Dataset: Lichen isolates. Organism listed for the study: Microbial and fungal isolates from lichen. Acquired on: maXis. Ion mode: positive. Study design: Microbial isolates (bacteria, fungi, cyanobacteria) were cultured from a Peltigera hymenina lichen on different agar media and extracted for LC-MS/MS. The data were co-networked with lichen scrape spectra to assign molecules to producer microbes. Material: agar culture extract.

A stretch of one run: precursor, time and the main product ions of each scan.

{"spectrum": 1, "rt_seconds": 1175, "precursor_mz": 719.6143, "msms": [[75.0845,52.4],[137.0560,58.2],[180.9956,67.5],[189.1581,55.8],[218.1074,71.0],[243.1535,86.1],[271.8232,80.3],[287.2004,52.4],[496.2752,52.4],[669.4254,58.2],[669.6107,61.6],[716.4977,91.8],[716.6660,62.8],[717.7000,100.0]]}

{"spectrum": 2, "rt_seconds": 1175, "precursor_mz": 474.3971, "msms": [[132.0102,27.3],[174.9503,28.6],[210.1111,31.2],[255.2131,27.9],[270.9806,37.0],[277.1813,28.6],[284.8074,29.9],[420.3447,27.3],[459.2758,35.1],[466.1424,29.9],[466.2928,44.1],[471.3256,100.0],[471.3986,36.4],[472.3315,41.6]]}

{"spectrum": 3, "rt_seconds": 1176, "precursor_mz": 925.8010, "msms": [[195.0970,27.3],[243.1471,22.5],[251.2510,21.6],[261.1280,54.6],[262.1330,21.6],[345.2980,21.2],[359.1884,23.3],[371.1065,21.2],[387.1852,22.0],[695.6650,24.2],[904.6175,23.8],[922.0087,100.0],[922.6840,30.0],[923.0060,71.8]]}

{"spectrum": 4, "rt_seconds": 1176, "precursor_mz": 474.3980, "msms": [[173.0810,49.1],[181.9445,42.1],[200.9528,41.2],[217.0973,44.7],[298.0634,41.2],[356.0721,44.7],[372.1961,40.3],[388.7870,57.0],[419.3107,41.2],[431.2515,42.1],[441.8003,41.2],[463.3104,48.2],[470.4487,48.2],[471.3249,100.0]]}

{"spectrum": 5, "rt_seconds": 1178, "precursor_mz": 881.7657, "msms": [[162.0487,8.6],[217.0762,8.8],[217.1043,100.0],[218.1046,24.3],[219.1086,14.3],[369.2534,8.5],[448.3840,8.8],[469.2885,14.0],[523.1871,9.3],[563.4600,9.2],[681.8610,8.8],[879.1802,9.7],[879.8032,12.6],[881.7635,11.0]]}

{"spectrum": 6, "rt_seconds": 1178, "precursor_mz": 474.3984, "msms": [[144.0775,51.2],[188.0347,60.7],[233.1600,50.0],[235.1364,58.3],[249.9783,51.2],[336.1183,47.6],[337.1365,59.5],[407.2766,54.7],[415.3246,54.7],[430.3512,52.3],[452.4472,67.8],[471.2877,57.1],[471.3323,78.6],[471.3696,100.0]]}

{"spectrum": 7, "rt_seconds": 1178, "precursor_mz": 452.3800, "msms": [[120.0798,68.4],[161.1278,68.4],[173.0884,81.7],[202.9014,75.0],[217.1033,100.0],[274.2830,78.4],[349.8210,73.3],[375.2511,81.7],[413.2668,71.7],[449.2357,70.0],[449.3960,73.3],[450.2488,76.7],[450.3120,71.7],[450.3787,85.0]]}

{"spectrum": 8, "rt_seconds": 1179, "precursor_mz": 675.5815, "msms": [[97.9082,47.3],[128.0638,57.0],[129.9899,55.9],[217.1065,100.0],[222.1261,63.4],[261.1323,53.7],[299.2539,59.1],[321.0724,45.1],[321.3256,54.8],[446.5407,55.9],[629.6449,47.3],[659.6271,47.3],[671.5130,50.5],[673.5231,66.6]]}

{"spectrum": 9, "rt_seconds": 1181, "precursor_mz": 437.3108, "msms": [[123.1172,40.9],[129.9898,85.5],[187.0864,39.1],[217.1063,38.2],[304.9160,47.3],[318.1937,50.9],[339.3407,50.0],[357.3541,70.9],[368.9898,40.0],[371.1627,43.6],[410.2867,37.3],[421.3611,100.0],[432.9688,39.1],[435.3754,53.7]]}

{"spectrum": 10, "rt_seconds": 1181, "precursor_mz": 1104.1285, "msms": [[226.9512,9.8],[265.2130,10.0],[413.2913,8.6],[430.9255,8.1],[441.2948,11.0],[561.3129,8.8],[562.3130,8.8],[563.4608,100.0],[564.4717,51.5],[683.5515,9.4],[686.4664,9.8],[793.8071,9.4],[1076.4677,8.3],[1101.7799,11.6]]}

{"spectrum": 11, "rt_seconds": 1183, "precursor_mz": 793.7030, "msms": [[65.9511,39.8],[113.0673,48.7],[129.9899,48.7],[136.1142,66.4],[151.0813,40.7],[158.9663,40.7],[339.2635,47.8],[563.4452,69.9],[588.4293,43.4],[603.3729,41.6],[732.0233,47.8],[766.4713,45.1],[789.6243,81.4],[791.7245,100.0]]}

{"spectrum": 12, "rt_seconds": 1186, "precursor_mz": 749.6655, "msms": [[198.9827,60.5],[210.9956,81.6],[211.0321,100.0],[300.9598,68.4],[305.2353,67.1],[363.2581,73.7],[383.2851,71.1],[385.2240,65.8],[443.8899,60.5],[563.4711,64.5],[709.3814,69.7],[746.5323,61.8],[746.7513,68.4],[747.4304,71.1]]}

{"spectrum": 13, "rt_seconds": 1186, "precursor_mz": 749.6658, "msms": [[161.0873,52.9],[209.0823,65.7],[226.8219,47.0],[270.9738,49.0],[334.1907,45.1],[498.8850,43.1],[566.4776,50.0],[702.9327,45.1],[709.3753,59.8],[710.3768,100.0],[712.3934,51.0],[717.4700,47.0],[745.6044,48.0],[745.6588,43.1]]}

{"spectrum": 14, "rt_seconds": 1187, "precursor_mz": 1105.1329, "msms": [[158.9705,8.7],[221.1450,9.4],[265.9605,13.8],[389.0106,9.9],[402.0518,10.4],[538.0027,8.5],[560.5203,9.4],[561.4426,11.8],[563.4617,100.0],[564.3149,8.7],[564.4695,24.0],[565.4729,27.9],[566.8922,12.4],[685.4294,18.7]]}

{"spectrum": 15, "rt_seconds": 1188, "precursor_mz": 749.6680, "msms": [[210.9980,72.4],[232.9749,68.1],[326.9473,63.8],[337.1520,82.6],[343.2086,59.4],[344.1420,82.6],[398.2903,69.6],[465.9451,63.8],[486.9210,69.6],[691.4208,100.0],[709.3810,63.8],[711.3881,85.5],[718.7139,66.6],[746.5680,66.6]]}

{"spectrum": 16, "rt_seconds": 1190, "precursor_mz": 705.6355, "msms": [[171.1150,48.0],[175.9677,56.0],[199.1456,58.0],[226.9508,100.0],[265.2677,46.0],[272.2923,51.0],[287.2304,50.0],[299.1190,46.0],[430.9137,68.0],[430.9442,48.0],[525.3832,53.0],[671.9346,47.0],[686.6830,48.0],[703.4490,68.0]]}

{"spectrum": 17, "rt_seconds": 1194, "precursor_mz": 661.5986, "msms": [[158.9601,100.0],[198.9997,76.2],[202.9014,74.6],[217.1052,81.0],[261.1320,73.0],[302.1385,71.4],[349.0062,82.5],[378.8992,85.7],[438.0812,82.5],[495.2636,73.0],[527.9960,71.4],[559.0233,82.5],[658.5737,74.6],[659.5364,73.0]]}

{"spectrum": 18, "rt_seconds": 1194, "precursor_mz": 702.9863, "msms": [[123.1193,30.1],[132.9631,31.2],[158.9621,50.6],[226.9511,100.0],[228.9671,33.5],[287.1935,31.8],[362.9238,68.2],[415.2881,31.8],[427.3261,29.5],[430.9120,84.1],[563.4616,75.0],[564.4662,52.3],[566.8951,44.9],[700.6275,37.5]]}

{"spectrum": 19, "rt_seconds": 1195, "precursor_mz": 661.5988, "msms": [[171.9020,51.3],[201.0909,45.1],[226.9420,100.0],[273.1894,43.4],[371.1598,44.2],[430.2763,41.6],[439.2019,39.0],[440.1951,39.0],[493.2332,39.0],[564.4628,44.2],[596.1430,55.8],[603.5421,39.8],[645.5873,39.0],[659.5433,47.8]]}

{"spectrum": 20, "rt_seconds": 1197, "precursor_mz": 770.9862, "msms": [[90.9776,8.2],[158.9658,39.6],[217.1005,8.0],[226.9503,100.0],[227.9546,17.0],[230.9289,8.5],[362.9237,11.2],[430.9105,39.1],[455.9169,8.8],[489.7838,8.2],[498.8969,20.6],[566.8855,17.9],[634.0217,8.2],[634.8818,10.3]]}

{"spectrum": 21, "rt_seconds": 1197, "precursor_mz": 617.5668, "msms": [[146.0815,69.2],[173.0770,75.4],[208.0737,66.1],[217.1034,100.0],[270.9774,66.1],[305.1524,66.1],[327.9087,83.1],[344.1270,63.1],[362.9174,76.9],[480.3165,72.3],[553.3446,69.2],[569.3050,70.8],[602.9567,84.6],[615.5606,72.3]]}

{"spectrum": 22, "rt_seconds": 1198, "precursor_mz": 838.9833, "msms": [[158.9637,28.9],[217.1036,10.9],[218.9255,9.9],[226.9517,100.0],[294.9401,20.5],[362.9266,34.2],[430.9129,22.2],[498.8977,10.9],[566.8902,35.9],[567.8897,15.1],[634.8743,15.9],[702.8624,41.7],[703.8655,11.1],[770.8501,14.7]]}

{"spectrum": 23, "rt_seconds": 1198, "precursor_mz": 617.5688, "msms": [[158.9615,58.6],[226.9537,100.0],[260.2263,62.9],[266.9305,64.3],[270.9809,81.4],[281.2454,72.9],[329.0560,65.7],[365.0060,67.1],[384.0697,62.9],[430.9218,60.0],[452.4099,61.4],[569.4955,60.0],[614.3755,68.6],[615.5663,68.6]]}

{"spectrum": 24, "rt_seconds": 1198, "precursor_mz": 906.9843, "msms": [[149.0140,12.0],[158.9642,22.5],[226.9525,100.0],[266.9988,10.9],[294.9410,27.5],[362.9268,54.6],[363.9283,14.3],[430.9099,36.4],[563.4646,12.2],[702.8654,19.5],[770.8575,29.0],[838.8322,12.2],[889.0046,11.1],[901.5273,12.8]]}

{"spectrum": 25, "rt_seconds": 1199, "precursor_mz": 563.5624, "msms": [[90.9775,17.6],[158.9615,36.8],[192.9458,12.5],[226.9497,87.8],[294.9373,18.7],[295.0235,14.5],[299.2527,13.9],[362.9279,54.4],[411.2260,12.7],[430.9147,100.0],[498.9272,15.0],[561.3838,13.3],[561.4448,37.1],[561.5056,13.9]]}

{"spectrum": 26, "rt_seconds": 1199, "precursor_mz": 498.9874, "msms": [[158.9627,26.2],[191.9353,8.8],[226.9516,100.0],[227.9578,9.0],[245.0936,7.5],[294.9381,15.1],[337.2502,8.3],[362.9269,18.0],[368.8059,8.3],[430.9107,10.9],[455.3151,13.6],[456.3130,10.6],[496.3247,13.7],[496.8247,8.3]]}

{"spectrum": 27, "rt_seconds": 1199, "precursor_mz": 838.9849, "msms": [[158.9632,8.5],[173.0766,12.4],[226.9511,100.0],[294.9353,33.3],[362.9250,12.4],[430.9132,7.2],[465.2272,9.4],[498.9041,11.0],[566.8916,17.2],[567.8871,15.0],[568.8931,9.4],[634.8746,8.1],[702.8641,22.8],[703.8617,6.8]]}

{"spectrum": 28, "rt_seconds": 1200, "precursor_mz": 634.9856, "msms": [[158.9653,42.4],[216.2770,10.7],[226.9514,100.0],[227.9547,10.7],[228.9584,8.7],[292.0672,9.2],[362.9240,47.7],[430.9116,44.9],[432.9093,15.3],[498.9074,9.6],[563.4674,41.3],[564.4653,31.2],[565.4675,22.3],[566.8865,16.8]]}

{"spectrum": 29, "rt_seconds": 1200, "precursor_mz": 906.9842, "msms": [[158.9625,21.3],[220.1488,11.2],[226.9509,100.0],[294.9363,12.0],[362.9232,37.3],[430.9141,31.4],[480.2418,10.2],[498.9047,25.5],[563.4648,11.2],[566.9005,18.6],[634.8734,27.0],[635.8807,10.7],[702.8589,16.2],[770.8581,20.2]]}

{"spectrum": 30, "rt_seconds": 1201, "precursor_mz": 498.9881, "msms": [[116.8889,5.1],[158.9624,34.0],[174.1431,5.0],[226.9507,100.0],[227.9502,12.3],[294.9383,6.5],[298.9127,5.3],[362.9282,17.2],[395.2533,5.2],[430.9062,6.8],[441.3112,5.3],[455.3163,6.5],[456.3179,6.8],[496.3203,5.1]]}
